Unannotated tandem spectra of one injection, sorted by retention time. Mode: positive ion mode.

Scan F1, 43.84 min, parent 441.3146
<pre>
68.9873 [25]
95.0845 [23]
145.0767 [27]
147.0984 [26]
159.0406 [29]
159.0631 [21]
160.0429 [27]
163.0943 [26]
187.1038 [26]
261.1128 [23]
281.2257 [23]
326.2500 [22]
370.1484 [23]
371.1649 [31]
373.2314 [54]
375.2822 [26]
386.2576 [24]
441.3158 [100]
</pre>

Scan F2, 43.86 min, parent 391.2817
<pre>
66.9735 [9]
136.0814 [14]
147.1130 [9]
189.1909 [10]
220.2678 [8]
228.2138 [8]
292.6942 [8]
327.2266 [7]
331.2556 [8]
332.2772 [8]
344.2568 [9]
351.2892 [7]
353.1182 [8]
353.6715 [8]
358.7128 [9]
388.3127 [7]
389.2751 [8]
391.2834 [100]
</pre>

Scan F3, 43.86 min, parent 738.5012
<pre>
123.1181 [14]
137.1298 [20]
146.9801 [19]
217.0445 [15]
219.1416 [16]
327.2281 [14]
338.2716 [15]
405.2645 [15]
575.5038 [34]
576.5069 [21]
598.4910 [17]
601.5191 [62]
668.4495 [19]
695.4548 [19]
734.5436 [20]
735.4673 [15]
736.4887 [39]
738.5000 [100]
</pre>

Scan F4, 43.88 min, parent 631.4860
<pre>
220.1792 [4]
309.2753 [6]
317.1925 [4]
319.2272 [5]
327.2276 [26]
328.2355 [9]
337.2677 [5]
340.2461 [4]
349.2012 [4]
350.1940 [4]
355.1850 [4]
357.2008 [4]
365.2363 [4]
402.3109 [5]
496.3151 [4]
629.3126 [5]
629.4410 [13]
631.4865 [100]
</pre>

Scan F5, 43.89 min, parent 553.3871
<pre>
133.0658 [21]
177.1651 [25]
262.8223 [29]
282.2039 [24]
313.1813 [20]
325.2091 [19]
327.2064 [22]
484.3535 [18]
491.7617 [23]
516.2694 [23]
550.3580 [30]
550.4305 [18]
550.6245 [27]
551.2629 [22]
551.3682 [40]
551.6234 [25]
551.8869 [21]
553.3903 [100]
</pre>

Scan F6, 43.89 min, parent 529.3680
<pre>
137.0599 [33]
178.1195 [35]
190.0673 [40]
211.0820 [32]
225.0578 [43]
247.1256 [40]
275.2343 [36]
277.1415 [32]
335.2094 [43]
409.3507 [32]
459.3622 [35]
463.3608 [35]
491.2679 [35]
526.3683 [39]
527.3468 [43]
527.3907 [62]
527.4622 [34]
529.3705 [100]
</pre>

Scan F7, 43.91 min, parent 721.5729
<pre>
197.0731 [30]
262.1616 [32]
327.2325 [42]
330.7018 [32]
332.1864 [37]
347.1818 [27]
398.2780 [39]
460.8040 [27]
573.4749 [29]
596.3998 [31]
657.4990 [33]
677.4391 [27]
717.4495 [31]
717.5319 [31]
718.5455 [50]
719.4882 [65]
719.5587 [51]
721.5707 [100]
</pre>

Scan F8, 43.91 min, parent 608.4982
<pre>
123.9913 [5]
213.8942 [4]
249.9695 [4]
309.2806 [5]
327.1523 [4]
327.1866 [5]
327.2272 [100]
328.2298 [4]
328.3045 [4]
329.2363 [7]
333.2064 [9]
414.2382 [4]
459.2767 [4]
595.3900 [4]
605.4528 [8]
605.4594 [5]
606.4446 [9]
608.5026 [13]
</pre>

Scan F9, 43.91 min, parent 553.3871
<pre>
137.0575 [11]
187.1473 [12]
215.1351 [23]
247.0880 [25]
256.2601 [12]
270.1566 [12]
311.1570 [12]
313.1784 [12]
335.0745 [11]
346.3041 [11]
357.2036 [12]
435.2483 [13]
447.2933 [12]
480.3495 [11]
550.3956 [20]
551.3629 [23]
551.4131 [12]
553.3810 [100]
</pre>

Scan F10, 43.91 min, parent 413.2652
<pre>
91.1198 [19]
116.1079 [32]
143.0903 [20]
149.0734 [28]
169.0948 [33]
249.1934 [26]
284.1584 [21]
327.2350 [26]
340.2607 [31]
371.1622 [34]
372.1656 [18]
373.2429 [46]
375.1974 [30]
409.7128 [20]
410.2753 [47]
411.2745 [24]
411.3029 [28]
413.2668 [100]
</pre>

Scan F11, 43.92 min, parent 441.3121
<pre>
95.0865 [24]
121.0763 [27]
159.0405 [36]
163.0867 [27]
217.1586 [27]
221.1364 [27]
261.1117 [44]
263.1157 [28]
301.2074 [24]
315.3284 [25]
317.1755 [25]
317.2066 [24]
329.9174 [27]
338.3482 [28]
373.2295 [24]
373.2544 [28]
439.2763 [42]
441.3122 [100]
</pre>

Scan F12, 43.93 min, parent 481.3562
<pre>
173.1299 [15]
196.1197 [13]
218.1503 [13]
279.8165 [12]
311.2411 [18]
320.2816 [10]
345.1538 [16]
373.2274 [14]
398.2042 [11]
422.6926 [12]
424.3667 [11]
426.3562 [15]
436.2570 [11]
441.2975 [14]
478.3706 [19]
479.2193 [19]
479.3319 [38]
481.3507 [100]
</pre>

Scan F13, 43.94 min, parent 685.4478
<pre>
269.1473 [23]
375.2744 [22]
384.8515 [22]
385.3433 [25]
393.2561 [45]
403.2247 [27]
409.2584 [64]
417.3731 [22]
437.4501 [25]
569.9366 [24]
681.5307 [26]
682.4321 [29]
683.3480 [27]
683.4373 [44]
683.4606 [31]
683.5126 [40]
683.8316 [25]
685.4564 [100]
</pre>

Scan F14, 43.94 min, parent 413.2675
<pre>
102.1263 [27]
158.0963 [20]
171.0062 [39]
202.0408 [32]
279.7134 [23]
282.2839 [29]
315.2188 [35]
328.1711 [24]
353.2973 [25]
358.2041 [28]
370.1215 [23]
371.1598 [28]
371.2665 [24]
372.1599 [22]
373.1159 [33]
373.8193 [27]
411.2923 [46]
413.2640 [100]
</pre>

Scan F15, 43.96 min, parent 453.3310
<pre>
126.1153 [16]
152.0514 [23]
154.0438 [17]
155.0700 [14]
187.0333 [30]
192.8413 [14]
322.3388 [15]
331.1721 [17]
369.1656 [16]
432.2948 [26]
442.7535 [16]
449.8081 [23]
450.3042 [23]
451.2764 [27]
451.2831 [23]
451.3347 [15]
451.7844 [18]
453.3326 [100]
</pre>

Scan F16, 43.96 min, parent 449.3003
<pre>
149.1122 [12]
151.0860 [14]
152.0535 [16]
154.0463 [13]
184.0853 [11]
187.0303 [12]
236.2851 [11]
240.0729 [12]
269.0756 [13]
299.0745 [14]
306.1742 [12]
311.7748 [13]
351.6954 [15]
433.3541 [16]
446.2689 [15]
447.2977 [23]
447.3416 [42]
449.3046 [100]
</pre>

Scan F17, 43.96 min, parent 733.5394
<pre>
135.1155 [26]
154.8323 [29]
164.0024 [38]
225.1652 [33]
276.9097 [29]
277.8372 [31]
281.1824 [28]
327.2234 [32]
391.2844 [54]
493.3242 [27]
497.3257 [25]
553.3315 [28]
582.1955 [29]
730.5034 [47]
731.4630 [27]
731.5159 [65]
731.5746 [26]
733.5366 [100]
</pre>

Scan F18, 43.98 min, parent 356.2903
<pre>
106.0692 [17]
111.1199 [14]
150.9737 [11]
183.1584 [16]
269.1085 [14]
277.3398 [16]
313.2871 [12]
331.3028 [21]
353.2417 [12]
353.2977 [12]
353.9785 [10]
354.1918 [43]
354.2721 [18]
354.4070 [12]
356.2936 [100]
</pre>

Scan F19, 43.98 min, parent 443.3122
<pre>
121.0764 [17]
146.0511 [15]
147.0865 [18]
163.0716 [18]
164.0688 [14]
166.1106 [19]
177.0144 [20]
195.1296 [15]
244.2763 [19]
294.2684 [18]
340.8188 [18]
373.1567 [18]
373.2432 [15]
375.2902 [19]
403.1493 [18]
437.1804 [15]
441.3094 [48]
443.3133 [100]
</pre>

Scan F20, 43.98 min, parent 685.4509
<pre>
96.0159 [48]
172.1214 [51]
187.1067 [50]
243.2112 [39]
327.2246 [40]
335.2171 [57]
347.1748 [38]
351.2210 [64]
391.2434 [83]
409.2512 [73]
433.2766 [42]
461.1460 [47]
553.4069 [41]
681.5286 [50]
682.4133 [46]
682.5090 [70]
683.4440 [100]
683.5166 [50]
</pre>

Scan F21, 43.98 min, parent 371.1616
<pre>
145.0984 [15]
150.9762 [12]
179.1750 [14]
217.2350 [12]
234.1501 [15]
263.7487 [11]
283.2643 [13]
286.7765 [13]
327.2271 [31]
328.2256 [12]
331.2586 [12]
333.1444 [13]
368.4335 [12]
369.1530 [13]
369.1986 [15]
369.2206 [11]
369.3000 [31]
371.1627 [100]
</pre>

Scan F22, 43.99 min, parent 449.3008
<pre>
95.0400 [18]
95.0846 [16]
127.0419 [18]
152.0536 [52]
156.1394 [18]
216.1225 [16]
239.1618 [18]
245.1412 [16]
318.3415 [17]
347.9312 [17]
378.2281 [18]
389.2212 [28]
389.3129 [18]
433.2924 [22]
446.3463 [17]
447.2617 [28]
447.3356 [57]
449.3024 [100]
</pre>

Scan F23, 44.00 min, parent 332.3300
<pre>
98.0712 [37]
119.0843 [32]
129.0200 [27]
168.1367 [25]
172.2023 [25]
186.1312 [36]
207.1761 [29]
222.0484 [37]
240.2649 [32]
241.2671 [34]
249.1088 [25]
273.2122 [37]
274.1664 [25]
289.0477 [44]
289.1694 [48]
315.3109 [31]
330.3223 [30]
332.3329 [100]
</pre>

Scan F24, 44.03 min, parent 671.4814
<pre>
110.0927 [24]
202.1228 [27]
217.1497 [23]
251.1122 [24]
258.8294 [28]
260.2104 [26]
329.2348 [35]
351.2292 [23]
381.1303 [22]
389.2006 [25]
391.2129 [28]
445.2847 [22]
498.3018 [22]
600.4379 [28]
635.3237 [26]
668.4575 [39]
669.4667 [100]
671.4816 [73]
</pre>

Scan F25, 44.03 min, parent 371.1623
<pre>
65.0489 [25]
125.0944 [22]
158.9025 [23]
164.0813 [22]
207.1673 [21]
219.2062 [33]
232.8277 [21]
252.1344 [26]
267.2613 [25]
301.2050 [44]
326.8932 [20]
329.2240 [23]
331.2588 [57]
332.2615 [42]
368.3940 [25]
369.2592 [28]
369.4382 [27]
371.1623 [100]
</pre>

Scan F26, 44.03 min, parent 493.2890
<pre>
142.0620 [16]
164.1119 [16]
202.1219 [23]
226.1211 [17]
228.1351 [25]
233.0888 [16]
312.2154 [17]
356.2286 [33]
359.0967 [16]
370.2363 [16]
372.1638 [16]
372.2550 [100]
449.3440 [18]
453.3328 [18]
480.3420 [37]
490.3474 [22]
491.4113 [20]
493.2913 [67]
</pre>

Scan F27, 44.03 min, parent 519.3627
<pre>
100.1103 [19]
168.1082 [21]
197.0762 [19]
241.1340 [22]
270.2517 [23]
274.7032 [21]
301.2107 [19]
445.3896 [24]
449.3113 [25]
453.4429 [19]
456.7822 [28]
495.1766 [24]
516.2555 [19]
516.3112 [19]
517.3041 [28]
517.3107 [26]
517.3741 [54]
519.3698 [100]
</pre>

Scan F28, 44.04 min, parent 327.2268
<pre>
129.0764 [19]
168.9628 [14]
178.7996 [11]
183.0909 [13]
185.1338 [16]
206.7868 [10]
217.0765 [24]
240.9087 [14]
253.1018 [11]
267.1638 [12]
282.3207 [14]
283.2673 [13]
284.1148 [15]
286.2813 [13]
325.1587 [12]
325.2162 [29]
325.2849 [13]
327.2270 [100]
</pre>

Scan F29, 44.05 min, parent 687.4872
<pre>
123.1180 [11]
137.1110 [16]
245.1472 [11]
268.1726 [13]
317.1985 [11]
342.2188 [11]
342.7121 [14]
355.7315 [12]
411.7362 [13]
433.2595 [18]
490.5713 [10]
493.3152 [11]
537.9583 [12]
540.8730 [12]
598.3928 [12]
657.8847 [11]
685.4517 [38]
687.4835 [100]
</pre>

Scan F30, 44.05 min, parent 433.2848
<pre>
102.1384 [28]
122.0587 [28]
201.1213 [34]
201.1513 [32]
202.1285 [33]
203.1194 [28]
216.1360 [43]
226.9561 [88]
231.1483 [36]
258.1803 [31]
306.0801 [29]
331.2626 [43]
332.2733 [28]
361.2030 [29]
389.2143 [28]
418.2675 [38]
431.3119 [88]
433.2852 [100]
</pre>

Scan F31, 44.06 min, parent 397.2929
<pre>
116.1164 [37]
120.0826 [35]
123.1136 [39]
128.0728 [32]
140.0681 [30]
167.1117 [31]
173.7979 [36]
184.0732 [37]
210.0342 [24]
233.2771 [25]
265.2751 [28]
327.2264 [85]
328.2287 [26]
341.2225 [35]
357.1479 [38]
395.2980 [52]
395.3517 [29]
397.2969 [100]
</pre>

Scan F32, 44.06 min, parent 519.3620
<pre>
133.9528 [29]
218.1533 [31]
237.1449 [33]
241.2545 [29]
270.2437 [29]
298.2977 [32]
299.2808 [29]
303.1815 [29]
367.1963 [29]
368.1345 [32]
407.1041 [37]
463.1893 [33]
463.2707 [30]
477.1971 [29]
516.3593 [57]
517.3730 [66]
517.3834 [53]
517.4017 [100]
</pre>

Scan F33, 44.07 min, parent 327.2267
<pre>
100.0585 [11]
109.1015 [10]
139.8211 [11]
158.9652 [7]
164.0125 [9]
174.7930 [8]
201.9927 [10]
207.1759 [6]
210.9633 [8]
211.0933 [6]
229.2723 [8]
264.9318 [9]
276.0166 [10]
298.1497 [7]
324.2697 [10]
325.2126 [24]
325.2716 [9]
327.2273 [100]
</pre>

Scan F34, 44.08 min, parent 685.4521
<pre>
221.1244 [27]
277.3035 [22]
368.9323 [22]
403.1276 [25]
407.2433 [45]
410.2481 [32]
517.6210 [21]
585.3764 [24]
618.3484 [24]
625.3765 [23]
643.4053 [23]
647.5135 [27]
657.7670 [31]
668.6256 [27]
681.5707 [24]
683.4452 [100]
683.5318 [42]
685.4577 [83]
</pre>

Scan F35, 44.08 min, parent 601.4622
<pre>
153.8907 [26]
159.1232 [17]
199.0187 [17]
211.0004 [24]
240.1497 [17]
246.1655 [17]
326.2246 [17]
328.8992 [17]
357.1469 [22]
395.2210 [17]
457.4156 [19]
586.3826 [21]
598.4145 [24]
598.4526 [28]
599.2151 [18]
599.2781 [23]
599.4200 [31]
601.4645 [100]
</pre>

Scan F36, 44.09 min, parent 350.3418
<pre>
97.0670 [57]
105.0717 [31]
141.9551 [34]
149.1363 [49]
179.1798 [49]
184.1660 [37]
187.1470 [43]
197.9705 [30]
198.1776 [36]
224.2018 [36]
226.2255 [50]
246.2348 [32]
264.2327 [36]
268.2602 [39]
269.2383 [100]
289.8625 [34]
347.7671 [38]
350.3420 [96]
</pre>

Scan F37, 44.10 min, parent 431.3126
<pre>
135.0459 [32]
137.0992 [30]
144.0768 [24]
145.0764 [30]
188.1033 [46]
212.0855 [30]
216.1342 [24]
226.9526 [24]
231.1552 [35]
251.7805 [26]
255.1592 [24]
331.3019 [26]
347.2665 [26]
353.2333 [26]
373.1923 [24]
377.2054 [24]
429.3232 [40]
431.3094 [100]
</pre>

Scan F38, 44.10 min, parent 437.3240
<pre>
155.0598 [22]
173.1323 [25]
201.1200 [20]
207.0984 [25]
212.1057 [21]
216.1326 [20]
218.1530 [21]
219.1364 [19]
220.1817 [22]
231.1461 [23]
317.7199 [24]
371.1727 [31]
395.1100 [24]
434.2944 [36]
434.8245 [19]
435.2898 [48]
435.3234 [37]
437.3238 [100]
</pre>

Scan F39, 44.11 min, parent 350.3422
<pre>
54.0789 [24]
90.9774 [22]
93.0704 [24]
107.0854 [24]
114.9065 [25]
117.0678 [23]
121.1069 [25]
130.0793 [25]
157.1024 [22]
161.8368 [23]
202.1736 [29]
207.2446 [26]
269.2483 [23]
282.2704 [24]
299.7453 [28]
310.1332 [22]
327.2600 [22]
350.3448 [100]
</pre>

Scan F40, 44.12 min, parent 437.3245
<pre>
131.1658 [33]
135.0021 [44]
172.1133 [33]
172.1342 [32]
189.0867 [40]
193.0787 [37]
281.0621 [36]
291.1883 [43]
301.2129 [42]
302.7140 [34]
341.3178 [36]
371.1657 [44]
419.3215 [34]
420.3281 [33]
434.2848 [35]
435.3024 [59]
435.3475 [63]
437.3196 [100]
</pre>

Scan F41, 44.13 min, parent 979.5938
<pre>
158.9652 [22]
195.0793 [16]
226.9578 [18]
362.9251 [21]
371.1621 [13]
373.2426 [17]
503.3759 [12]
534.9544 [13]
535.2811 [12]
536.2755 [13]
554.3889 [13]
613.4716 [18]
671.8077 [14]
711.1125 [13]
817.5768 [12]
975.6460 [12]
977.6721 [18]
979.5927 [100]
</pre>

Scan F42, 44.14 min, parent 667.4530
<pre>
158.1212 [24]
230.1163 [24]
264.1779 [22]
304.9570 [22]
306.0869 [20]
315.2045 [26]
422.2058 [19]
424.2886 [19]
425.9371 [19]
447.7809 [23]
628.8777 [22]
661.0458 [21]
663.4736 [26]
664.4310 [23]
665.4263 [52]
665.4632 [30]
665.5656 [20]
667.4470 [100]
</pre>

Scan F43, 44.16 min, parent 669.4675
<pre>
145.1222 [32]
218.1562 [31]
241.0353 [32]
251.8219 [37]
279.1981 [33]
311.2833 [31]
333.1981 [32]
335.1564 [29]
337.2332 [35]
387.2008 [31]
393.2230 [38]
395.2331 [35]
400.2469 [31]
491.8144 [29]
583.4727 [31]
665.5591 [35]
666.4320 [38]
667.4514 [100]
</pre>

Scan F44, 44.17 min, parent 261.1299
<pre>
159.8567 [20]
231.1858 [20]
244.1144 [5]
247.1255 [20]
259.1146 [21]
261.1327 [100]
</pre>

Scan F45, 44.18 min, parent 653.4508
<pre>
121.1026 [60]
178.1273 [55]
201.0921 [61]
258.1516 [82]
315.1906 [56]
319.2147 [53]
355.1878 [78]
355.2290 [74]
370.2172 [53]
377.2690 [53]
435.2964 [58]
587.4670 [74]
610.5934 [60]
637.5768 [60]
651.4256 [86]
651.4426 [64]
651.4653 [100]
653.4530 [77]
</pre>

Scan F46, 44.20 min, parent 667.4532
<pre>
186.9353 [25]
195.9639 [22]
215.1207 [31]
215.1411 [27]
244.1581 [23]
317.2043 [37]
331.1881 [23]
337.2752 [25]
390.1884 [22]
481.2639 [25]
486.3123 [29]
645.4460 [22]
664.4611 [23]
664.4985 [31]
665.4283 [41]
665.4681 [34]
665.9446 [22]
667.4565 [100]
</pre>

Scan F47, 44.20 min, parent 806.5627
<pre>
117.0894 [21]
121.1027 [25]
146.1146 [23]
146.9861 [45]
184.0742 [34]
240.1439 [20]
262.8385 [21]
327.2258 [22]
375.3402 [25]
601.5159 [29]
608.2568 [21]
623.4849 [37]
624.5100 [23]
641.4401 [23]
803.5504 [21]
803.7018 [21]
804.5427 [33]
806.5686 [100]
</pre>

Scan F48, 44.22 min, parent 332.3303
<pre>
129.9864 [19]
131.0862 [21]
216.1340 [5]
240.2640 [5]
241.2701 [15]
265.9657 [23]
269.1082 [29]
315.1872 [16]
317.2881 [18]
330.1487 [25]
330.3113 [18]
330.3402 [12]
332.3322 [100]
</pre>

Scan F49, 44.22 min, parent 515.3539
<pre>
95.0865 [62]
138.0933 [49]
161.0939 [36]
188.1036 [44]
216.1415 [56]
217.1030 [42]
217.1352 [37]
218.1769 [48]
278.2220 [38]
304.0480 [37]
305.1519 [43]
326.3003 [37]
436.2531 [37]
455.3213 [36]
457.4926 [39]
513.3475 [55]
513.4060 [62]
515.3545 [100]
</pre>

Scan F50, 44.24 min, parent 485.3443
<pre>
132.9900 [8]
145.0719 [7]
204.1050 [6]
218.1299 [6]
283.1938 [7]
285.7936 [6]
329.1628 [6]
420.3122 [9]
441.3026 [7]
461.3635 [7]
482.2911 [8]
482.3512 [10]
482.3849 [8]
482.7954 [8]
483.3394 [15]
483.3597 [9]
483.3845 [7]
485.3433 [100]
</pre>

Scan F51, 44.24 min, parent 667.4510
<pre>
300.2865 [33]
387.2081 [27]
389.2551 [26]
415.2063 [27]
431.2658 [26]
449.9600 [38]
487.3170 [27]
647.9747 [31]
664.4177 [61]
664.4562 [56]
664.5139 [30]
664.9371 [37]
665.3871 [29]
665.4690 [50]
665.5457 [30]
665.5851 [27]
665.9084 [30]
667.4578 [100]
</pre>

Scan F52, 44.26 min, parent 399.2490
<pre>
101.0618 [15]
116.0714 [17]
166.0797 [15]
187.1228 [16]
198.2171 [14]
254.2422 [13]
261.1128 [17]
284.2858 [15]
301.2039 [18]
321.2755 [12]
327.2314 [19]
328.2504 [12]
332.3096 [12]
354.0941 [17]
396.1470 [12]
397.2583 [19]
397.2927 [16]
399.2489 [100]
</pre>

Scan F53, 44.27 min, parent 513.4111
<pre>
65.8922 [39]
185.1176 [32]
216.1369 [52]
218.1210 [43]
219.1709 [32]
232.1303 [38]
256.1677 [67]
337.2369 [33]
345.1613 [49]
402.4942 [33]
403.3685 [34]
495.4423 [31]
510.4064 [34]
510.8407 [43]
511.3121 [84]
511.3677 [43]
511.8589 [39]
513.4056 [100]
</pre>

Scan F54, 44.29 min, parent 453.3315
<pre>
150.1120 [24]
187.0372 [36]
225.0098 [18]
255.2070 [19]
276.8665 [17]
278.3112 [20]
280.2024 [29]
310.1997 [21]
382.2959 [24]
395.2407 [22]
403.0368 [24]
413.2717 [18]
417.2429 [17]
438.3405 [17]
451.2599 [21]
451.2997 [39]
451.3528 [18]
453.3364 [100]
</pre>

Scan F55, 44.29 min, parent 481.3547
<pre>
201.1045 [38]
204.0956 [32]
219.1649 [28]
228.1323 [39]
294.1826 [26]
322.2492 [23]
329.2419 [26]
353.2186 [34]
359.2812 [26]
382.3018 [23]
385.2571 [23]
392.0444 [25]
413.2608 [45]
422.3448 [28]
423.3223 [27]
479.2190 [26]
479.3178 [100]
479.3691 [39]
</pre>

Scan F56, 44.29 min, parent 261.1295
<pre>
161.1341 [13]
202.1199 [8]
233.1190 [10]
247.1441 [8]
261.1326 [100]
</pre>

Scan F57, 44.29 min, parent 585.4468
<pre>
295.1215 [27]
311.3147 [26]
324.2911 [35]
352.2324 [28]
378.3009 [28]
419.1464 [26]
453.3241 [30]
497.3120 [26]
511.3872 [45]
529.3841 [42]
576.7512 [38]
582.2621 [27]
582.3677 [28]
582.4542 [27]
582.5356 [28]
583.3614 [48]
583.3947 [48]
585.4506 [100]
</pre>

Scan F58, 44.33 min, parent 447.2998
<pre>
202.1211 [29]
216.1349 [18]
219.0209 [12]
230.1479 [37]
231.1483 [24]
339.2928 [13]
347.1762 [18]
382.3016 [24]
386.2147 [17]
389.2268 [22]
390.2224 [20]
391.2393 [19]
415.2490 [17]
417.2474 [18]
431.2780 [16]
445.3103 [13]
445.3701 [17]
447.3001 [100]
</pre>

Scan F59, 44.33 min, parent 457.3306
<pre>
139.0673 [17]
161.1065 [15]
179.1242 [12]
227.0793 [12]
325.2234 [23]
391.2751 [10]
392.2890 [9]
411.3046 [12]
413.2633 [14]
420.2959 [14]
448.2108 [12]
453.5067 [10]
454.3358 [16]
455.1898 [12]
455.2577 [10]
455.3151 [48]
455.4274 [12]
457.3293 [100]
</pre>

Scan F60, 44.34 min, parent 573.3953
<pre>
55.0633 [20]
157.1026 [23]
184.0746 [15]
202.1314 [37]
203.1236 [21]
236.0253 [17]
260.2009 [18]
289.1389 [21]
291.1444 [18]
363.1487 [17]
371.1615 [17]
399.2409 [15]
421.1893 [16]
437.1841 [19]
570.3584 [17]
571.3818 [44]
571.8853 [17]
573.3962 [100]
</pre>

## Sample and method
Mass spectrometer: maXis
Run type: medium control
Material: plant feed
Dose: 10 mg per 100 uL
Dataset: Autism MIA mouse model 20140808
Tags: proteomics
Repository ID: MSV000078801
